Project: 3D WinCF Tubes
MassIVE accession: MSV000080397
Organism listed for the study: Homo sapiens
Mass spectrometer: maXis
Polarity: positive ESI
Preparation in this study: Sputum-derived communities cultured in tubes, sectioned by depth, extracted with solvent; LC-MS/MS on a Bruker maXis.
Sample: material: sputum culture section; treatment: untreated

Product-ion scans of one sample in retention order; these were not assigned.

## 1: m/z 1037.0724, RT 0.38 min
strong (>30%): 116.068 922.003
medium (5-30%): 117.069 133.092 147.108 190.008 923.011
weak (<5%): 112.895 115.086 118.078 132.099 174.893 190.034 192.010 204.064 242.038 296.061 348.230 568.159 568.251 658.607 675.079 687.828 697.864 729.249

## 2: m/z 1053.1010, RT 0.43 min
strong (>30%): 922.007
medium (5-30%): 132.101 136.059 190.013 923.012
weak (<5%): 130.157 137.122 191.011 568.171 644.865 656.864 922.139 924.009

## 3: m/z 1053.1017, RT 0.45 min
strong (>30%): 922.007
medium (5-30%): 132.100 136.059 190.013 252.949 923.006
weak (<5%): 147.109 174.037 341.077 921.224 924.004 947.843

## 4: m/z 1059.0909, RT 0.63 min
strong (>30%): 121.061 138.089 139.093 922.006
medium (5-30%): 122.064 136.060 141.103 204.043 283.006 921.004 923.013 943.993
weak (<5%): 123.063 226.065 306.059

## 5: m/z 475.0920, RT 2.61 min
strong (>30%): 136.057
medium (5-30%): 60.011 81.030 84.042 86.926 87.097 91.034 112.045 127.047 128.054 134.043 145.081 152.057 153.058 156.078 161.070 186.115 189.080 195.109 203.111 203.145 216.085 218.110 232.094 242.154 244.123 254.118 282.107 291.187 301.097 323.159 332.056 391.106 434.231 449.853 457.172

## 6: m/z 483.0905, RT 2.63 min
strong (>30%): 136.059 137.060 152.055
medium (5-30%): 81.034 96.093 110.070 119.041 126.056 139.169 141.065 153.053 155.082 156.083 161.055 186.126 201.020 209.000 209.147 216.084 240.123 243.157 251.097 268.164 270.003 271.020 272.130 280.051 281.100 300.111 327.040 334.106 337.154 344.136 412.054 412.243 432.075

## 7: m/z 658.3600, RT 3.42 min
strong (>30%): 279.132 386.729
medium (5-30%): 132.165 145.064 148.055 187.070 189.083 203.068 226.111 280.134 295.996 338.200 338.712 352.211 378.705 386.688 387.234 390.089 391.061 407.186 408.820 420.783 435.253 444.041 447.209 453.304 457.916 459.057 482.300 519.302 519.781 529.264 531.003 544.262 545.276 649.290

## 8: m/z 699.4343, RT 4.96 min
strong (>30%): 369.195 387.207
medium (5-30%): 123.118 135.003 171.075 179.145 184.075 202.075 211.161 213.156 223.827 229.070 247.110 333.017 353.225 367.204 369.249 370.204 372.234 374.185 375.206 375.230 385.962 387.256 388.207 390.206 391.224 413.285 432.179 469.241 493.090 508.203 572.216 614.988 627.359 657.190

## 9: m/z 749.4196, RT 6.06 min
strong (>30%): 437.194 438.193
medium (5-30%): 85.096 119.084 147.056 152.049 162.047 168.021 225.060 232.087 274.174 287.151 303.052 320.004 334.917 335.223 336.239 338.144 343.197 350.884 367.966 391.177 411.018 412.954 415.213 436.413 437.270 438.504 439.203 471.228 525.111 602.604 670.872 709.011 709.149 740.513

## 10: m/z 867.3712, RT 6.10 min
strong (>30%): 453.167
medium (5-30%): 454.169 455.170
weak (<5%): 333.228 367.238 368.191 371.016 415.207 416.898 424.453 437.195 438.211 441.703 455.289 456.177 472.161 481.746 834.449

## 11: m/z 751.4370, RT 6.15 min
strong (>30%): 437.193 438.194
medium (5-30%): 184.075 337.227 439.193
weak (<5%): 100.957 119.080 127.044 134.998 135.081 186.067 238.904 291.958 298.955 333.206 335.121 335.255 338.261 339.187 363.283 399.048 410.671 414.956 417.212 421.317 436.828 438.271 438.463 499.178 531.044 547.277 552.152 572.168 586.844 630.999 678.447

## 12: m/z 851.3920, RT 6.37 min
strong (>30%): 437.192
medium (5-30%): 168.036 171.080 173.017 178.069 184.072 204.089 226.961 269.174 277.177 288.149 306.039 312.102 347.967 348.126 355.190 398.949 409.211 430.799 438.192 439.166 439.196 464.199 486.193 540.171 644.008 677.101 692.425 729.213 756.414 776.036 794.598 807.998 810.686 830.095 831.711

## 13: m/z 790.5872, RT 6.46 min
strong (>30%): 184.072
medium (5-30%): 117.088 146.974 175.126 176.140 183.912 185.075 186.077 233.187 242.940 294.207 304.677 309.229 333.195 339.930 375.214 379.165 386.848 393.184 431.195 451.274 461.201 470.248 491.004 497.412 513.910 589.408 597.787 601.012 605.545 653.165 727.362 752.275 753.039 780.022 787.607

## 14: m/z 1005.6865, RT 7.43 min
strong (>30%): 524.370 525.374
medium (5-30%): 104.103 184.072 526.375 546.351 547.360
weak (<5%): 105.105 105.985 146.055 255.301 295.887 297.219 341.317 482.317 487.275 487.355 504.285 506.376 523.385 524.059 525.457 526.272 546.412 548.360 569.347 631.313 639.445 656.350 730.475 763.028 880.552 886.650 908.110 964.576 991.455

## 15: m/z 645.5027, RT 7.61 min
strong (>30%): 345.239 346.239
medium (5-30%): 73.931 101.057 127.147 133.085 140.099 143.875 149.129 155.010 156.133 170.067 175.094 184.079 204.033 248.139 285.913 286.182 305.243 317.201 319.226 321.250 342.209 343.217 344.228 347.213 347.249 348.253 406.276 473.327 524.191 549.078 586.363 614.466 623.417 633.348

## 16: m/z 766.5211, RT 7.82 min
strong (>30%): 184.072 185.077 467.372 507.404 508.419 589.483 627.532
medium (5-30%): 109.094 120.964 124.991 149.137 179.147 182.019 186.077 192.003 193.120 231.083 267.156 277.218 315.194 321.238 345.007 397.886 399.362 409.355 447.516 452.382 465.374 467.447 468.369 561.487 563.335 571.503 607.499 608.485 613.328

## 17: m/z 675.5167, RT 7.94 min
strong (>30%): 321.240 377.266
medium (5-30%): 87.067 98.093 121.097 168.926 184.074 279.137 282.956 322.242 322.280 323.246 324.247 343.222 378.269 505.353 614.328 673.470
weak (<5%): 94.060 184.171 203.173 220.108 238.142 265.256 282.284 297.109 309.153 319.227 349.274 355.225 379.290 414.288 430.363 601.517 672.614 673.418

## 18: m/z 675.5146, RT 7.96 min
strong (>30%): 184.072 321.241
medium (5-30%): 85.026 113.149 133.088 135.005 142.934 144.063 160.047 185.073 260.832 266.283 274.108 292.178 294.088 315.155 319.208 321.140 322.242 323.248 343.127 346.963 348.910 376.326 377.263 378.266 380.308 412.370 414.272 473.764 499.743 522.940 532.364 551.317 559.393 673.629

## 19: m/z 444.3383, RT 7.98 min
strong (>30%): 325.221 444.337
medium (5-30%): 104.105 124.998 140.068 167.074 169.037 179.054 180.999 181.949 184.069 197.174 217.043 239.061 264.275 265.255 292.049 296.328 309.275 310.087 312.261 318.154 320.161 339.209 340.334 366.230 374.354 375.262 377.252 379.216 400.256 402.199 404.259 421.705 428.089 442.321

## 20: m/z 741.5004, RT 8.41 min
strong (>30%): 184.071 413.269 603.535
medium (5-30%): 63.014 79.049 91.057 95.085 120.965 123.111 136.074 151.141 161.130 164.007 175.816 204.090 207.151 263.281 292.298 295.180 313.270 315.275 347.185 349.233 409.379 413.212 414.327 478.321 489.363 505.335 529.127 599.494 601.529 602.516 604.535 605.556 669.452

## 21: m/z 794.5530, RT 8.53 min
strong (>30%): 140.067 184.073 495.408 635.526 737.466
medium (5-30%): 113.098 124.119 134.020 146.979 163.116 202.163 277.216 321.161 354.292 357.886 496.405 498.481 510.267 519.455 520.435 535.436 536.432 599.492 600.505 606.555 613.470 614.488 617.515 618.406 618.514 619.520 636.528 679.421 738.480 739.490 758.535

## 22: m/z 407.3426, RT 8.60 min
strong (>30%): 407.342
medium (5-30%): 182.081 184.072 264.269
weak (<5%): 96.082 109.100 121.097 124.996 134.060 146.871 149.137 169.071 171.109 173.122 182.111 185.082 186.181 187.009 192.963 195.086 197.121 238.137 251.159 258.213 265.161 279.187 282.037 297.246 308.217 337.213 367.234 384.062 398.207 405.035 405.235 405.349

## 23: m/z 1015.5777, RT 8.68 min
strong (>30%): 659.286 660.292
medium (5-30%): 151.107 184.068 184.095 216.925 344.778 367.040 376.286 376.313 377.144 377.194 377.269 379.286 380.188 382.152 383.299 385.396 457.108 522.317 577.525 602.428 621.116 624.177 659.190 660.410 661.288 700.323 711.533 760.586 780.552 782.607 869.720 882.606 886.478 894.362

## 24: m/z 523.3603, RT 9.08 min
strong (>30%): 523.359
medium (5-30%): 95.083 98.977 103.076 120.075 135.097 151.004 157.982 168.040 184.072 196.099 199.046 209.078 211.091 219.180 226.180 240.126 244.113 247.207 257.251 267.117 313.273 314.274 315.278 321.257 325.149 342.225 356.233 360.279 402.363 411.183 422.339 432.890 479.419 521.285 521.340

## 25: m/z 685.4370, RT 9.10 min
strong (>30%): 184.073 685.434
medium (5-30%): 95.083 114.096 115.073 117.069 117.088 159.116 171.098 172.128 181.111 189.163 200.088 214.115 249.073 313.277 315.243 335.245 337.269 349.195 359.177 360.327 369.348 405.327 407.307 451.347 483.432 496.269 515.300 535.116 575.421 608.450 651.420 682.710 683.422 683.509

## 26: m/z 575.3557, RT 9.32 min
strong (>30%): 251.091 463.232 532.346 573.426 575.355
medium (5-30%): 85.053 95.083 105.081 120.962 122.094 124.084 132.106 143.087 177.089 177.118 181.044 197.228 203.086 205.089 211.133 250.106 252.093 280.151 286.293 291.082 317.174 379.204 404.207 464.228 464.358 492.574 513.330 515.336 531.348 532.379 534.500

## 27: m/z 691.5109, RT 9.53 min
strong (>30%): 184.073 691.510
medium (5-30%): 83.085 135.111 138.054 140.071 142.165 144.082 149.132 167.099 177.107 264.272 270.168 294.238 309.194 335.256 340.305 341.306 353.224 355.221 356.064 361.327 387.271 409.253 410.248 454.278 476.420 488.335 549.482 574.362 576.384 597.481 688.492 688.673 689.259 689.494

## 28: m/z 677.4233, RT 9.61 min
strong (>30%): 677.423
medium (5-30%): 86.111 123.078 135.108 184.077 187.066 189.086 205.079 207.106 207.999 208.105 228.128 233.099 247.202 279.086 279.875 280.090 289.159 293.212 349.891 421.233 449.187 450.238 478.097 495.268 505.276 551.328 561.339 563.351 565.301 607.390 608.403 617.406 618.403 675.461 675.675

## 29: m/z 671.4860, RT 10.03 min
strong (>30%): 279.089 671.485
medium (5-30%): 90.062 99.114 100.056 101.069 178.869 184.074 194.136 211.066 222.115 239.088 257.100 261.072 279.222 283.254 292.149 297.154 309.143 318.205 319.227 333.205 335.221 337.137 353.162 376.295 389.233 390.255 391.245 410.221 425.314 498.341 541.366 563.874 669.475 669.511

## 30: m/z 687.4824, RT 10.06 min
strong (>30%): 341.308 687.477
medium (5-30%): 116.090 124.998 176.075 181.119 181.202 184.071 198.968 205.851 223.100 227.126 250.141 259.209 273.191 277.138 297.171 305.160 313.264 319.222 325.167 349.197 369.348 373.232 403.213 405.226 448.291 483.367 535.435 541.490 563.378 577.273 627.330 643.560 684.441 685.458

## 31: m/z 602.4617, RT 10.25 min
strong (>30%): 179.070 225.075
medium (5-30%): 97.025 129.052 151.069 175.903 197.080 207.063 225.115 226.076 281.137 323.147 327.252 328.266 381.151 493.281 545.387 545.470 599.454 600.426
weak (<5%): 101.021 107.083 134.085 161.057 169.110 172.921 185.049 231.137 253.067 267.088 277.145 295.310 363.208 363.257 459.377 565.115

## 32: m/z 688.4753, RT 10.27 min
strong (>30%): 251.090 269.101 688.476
medium (5-30%): 105.105 177.090 187.071 205.085 226.910 233.080 242.163 244.132 252.090 262.146 270.104 279.758 290.142 307.151 308.147 309.160 311.116 325.162 351.212 367.171 381.224 382.219 437.289 514.303 576.350 578.376 628.454 629.448 631.414 632.436 685.464 686.456 686.558

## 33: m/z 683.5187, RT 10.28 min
strong (>30%): 251.090 269.103 308.148
medium (5-30%): 101.067 102.071 111.082 123.039 125.058 166.155 172.132 189.086 205.084 216.140 223.094 230.148 233.078 234.936 244.131 252.090 252.127 262.140 268.757 270.101 281.148 290.139 306.129 309.153 311.111 325.163 326.155 339.285 364.212 382.223 519.373 575.331 628.457

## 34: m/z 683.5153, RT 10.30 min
strong (>30%): 101.067 251.089 269.100 290.140 308.147 309.153 326.159
medium (5-30%): 116.079 160.087 176.077 187.115 205.084 230.786 233.082 244.135 246.142 262.144 280.147 289.690 290.184 291.137 306.132 319.237 325.161 364.209 365.219 381.230 402.187 423.233 470.305 502.381 519.369 545.447 551.335 572.378 626.449

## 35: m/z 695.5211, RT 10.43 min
strong (>30%): 320.148
medium (5-30%): 86.102 256.135 257.132 274.141 275.199 284.127 292.154 302.135 321.153 352.254 376.209 394.220
weak (<5%): 107.044 117.075 119.079 173.065 184.084 192.775 199.136 200.139 201.150 207.123 215.146 228.139 230.171 236.817 247.145 276.143 311.187 339.158 348.222 400.682 436.230 488.340 640.447

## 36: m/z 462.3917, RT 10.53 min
strong (>30%): 462.395
medium (5-30%): 77.037 98.981 154.088 165.009 171.981 176.059 182.078 216.987 235.092 244.875 261.819 279.194 290.212 298.035 305.136 318.148 321.169 333.145 357.886 390.238 394.330 414.257 417.390 419.264 419.863 420.344 421.348 422.012 422.347 442.368 449.386 459.468 460.371 460.468
weak (<5%): 323.131

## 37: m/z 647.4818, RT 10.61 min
strong (>30%): 645.472 647.480
medium (5-30%): 87.965 89.054 97.098 101.093 109.099 117.088 131.084 135.111 184.070 187.156 195.098 228.131 235.131 263.210 264.268 313.275 314.284 333.206 334.203 335.221 336.213 337.239 369.260 385.298 389.230 391.241 394.266 406.192 424.404 477.940 535.317 585.569 607.425 645.806

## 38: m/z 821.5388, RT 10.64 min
strong (>30%): 819.603 821.539
medium (5-30%): 129.046 130.096 146.979 164.002 166.968 169.120 181.050 184.071 185.073 200.175 216.145 221.076 222.975 229.147 252.141 283.287 295.112 305.989 328.264 331.163 340.224 399.207 434.144 434.347 454.838 507.366 561.417 578.316 645.457 755.541 762.505 780.573 818.569 818.650

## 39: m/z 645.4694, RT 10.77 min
strong (>30%): 645.467
medium (5-30%): 85.099 87.043 123.114 144.070 145.089 178.109 218.915 219.033 222.139 232.129 289.159 293.179 307.150 307.227 313.245 313.274 333.202 337.268 339.285 415.264 416.258 421.232 478.984 517.527 525.287 547.445 549.410 558.402 569.334 607.489 610.521 629.512 631.490 643.518 643.605

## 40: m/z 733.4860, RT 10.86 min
strong (>30%): 184.072 733.483
medium (5-30%): 46.904 87.041 95.046 95.077 137.103 147.076 157.119 174.149 176.148 181.046 185.079 185.133 207.062 208.108 209.090 212.113 239.086 253.069 257.255 263.907 297.109 371.238 390.191 575.483 592.506 615.485 616.520 617.481 655.500 673.464 716.569 730.518 730.569 731.525
